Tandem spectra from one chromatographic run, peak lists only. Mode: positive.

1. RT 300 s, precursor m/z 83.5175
strong (>30%): 56.050
medium (5-30%): 51.891 53.154 55.383 57.993

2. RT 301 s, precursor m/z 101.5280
strong (>30%): 56.965 79.018
medium (5-30%): 70.013 88.024
weak (<5%): 59.061 61.008 97.992

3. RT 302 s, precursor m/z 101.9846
strong (>30%): 56.965 79.018
medium (5-30%): 70.013 88.024

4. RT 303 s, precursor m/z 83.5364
strong (>30%): 56.050 71.620
medium (5-30%): 51.436 62.100 78.813

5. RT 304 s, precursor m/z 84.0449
strong (>30%): 84.045
medium (5-30%): 56.050

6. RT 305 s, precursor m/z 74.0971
strong (>30%): 74.097
medium (5-30%): 56.050 57.034
weak (<5%): 57.071 72.224

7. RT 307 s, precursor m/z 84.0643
strong (>30%): 56.050
weak (<5%): 67.055

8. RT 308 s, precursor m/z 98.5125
strong (>30%): 56.965

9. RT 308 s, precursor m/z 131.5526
strong (>30%): 86.097 99.004 122.019
medium (5-30%): 97.008
weak (<5%): 60.987 69.070 78.998 80.993 104.009 120.024

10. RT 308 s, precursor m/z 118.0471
strong (>30%): 58.066 59.074 72.081
medium (5-30%): 55.055

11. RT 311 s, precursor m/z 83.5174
strong (>30%): 56.050 70.575
medium (5-30%): 72.882

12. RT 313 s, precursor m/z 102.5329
strong (>30%): 56.965 79.018
medium (5-30%): 70.013 88.023
weak (<5%): 61.008

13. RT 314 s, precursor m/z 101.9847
strong (>30%): 56.965 79.018
medium (5-30%): 70.013 88.024
weak (<5%): 97.029

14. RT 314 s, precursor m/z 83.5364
strong (>30%): 56.050 71.877
medium (5-30%): 51.529

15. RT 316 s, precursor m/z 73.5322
strong (>30%): 56.050 57.034
medium (5-30%): 50.071 61.404

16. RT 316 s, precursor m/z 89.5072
strong (>30%): 72.081
medium (5-30%): 61.029 72.045
weak (<5%): 66.949

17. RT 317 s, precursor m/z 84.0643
strong (>30%): 56.050
weak (<5%): 82.027

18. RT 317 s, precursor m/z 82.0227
strong (>30%): 56.965
medium (5-30%): 58.505 67.510 76.516
weak (<5%): 50.875 51.710 51.785 54.048

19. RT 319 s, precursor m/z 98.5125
strong (>30%): 56.965
weak (<5%): 57.045 70.066

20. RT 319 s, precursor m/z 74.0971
strong (>30%): 74.097
medium (5-30%): 56.050 57.034
weak (<5%): 57.071

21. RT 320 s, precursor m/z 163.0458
strong (>30%): 140.030 163.046
medium (5-30%): 80.946 84.960 116.966 122.019 138.034 139.982
weak (<5%): 76.929 98.956 105.034 123.079

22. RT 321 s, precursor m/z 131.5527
strong (>30%): 86.097 99.004 122.019
medium (5-30%): 80.993 97.008
weak (<5%): 60.987 69.070 78.998 104.009

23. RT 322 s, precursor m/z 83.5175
strong (>30%): 56.050
medium (5-30%): 59.034

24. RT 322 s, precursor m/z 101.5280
strong (>30%): 56.965 79.018
medium (5-30%): 70.013 88.024
weak (<5%): 59.061 61.008 97.992

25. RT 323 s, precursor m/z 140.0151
strong (>30%): 74.097
medium (5-30%): 56.966 114.089 116.972
weak (<5%): 57.935 88.884

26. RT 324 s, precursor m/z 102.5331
strong (>30%): 56.965 79.018
medium (5-30%): 70.013 88.024
weak (<5%): 54.953

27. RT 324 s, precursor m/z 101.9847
strong (>30%): 56.965 79.018
medium (5-30%): 70.013 88.024
weak (<5%): 61.008 97.029

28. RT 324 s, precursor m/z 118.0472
strong (>30%): 58.066 59.074 72.081
medium (5-30%): 55.055

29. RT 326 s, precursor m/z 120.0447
strong (>30%): 102.092
medium (5-30%): 102.055 103.054 120.045
weak (<5%): 115.948

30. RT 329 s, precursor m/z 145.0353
strong (>30%): 122.019
medium (5-30%): 78.998 97.008 121.966 145.035
weak (<5%): 60.987 62.930 84.960 99.003 104.009 120.024 140.030

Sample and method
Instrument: Q Exactive Plus
Method: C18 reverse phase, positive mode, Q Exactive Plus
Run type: pooled QC
Study: Universtiy of Oklahoma USA soils 2019
Repository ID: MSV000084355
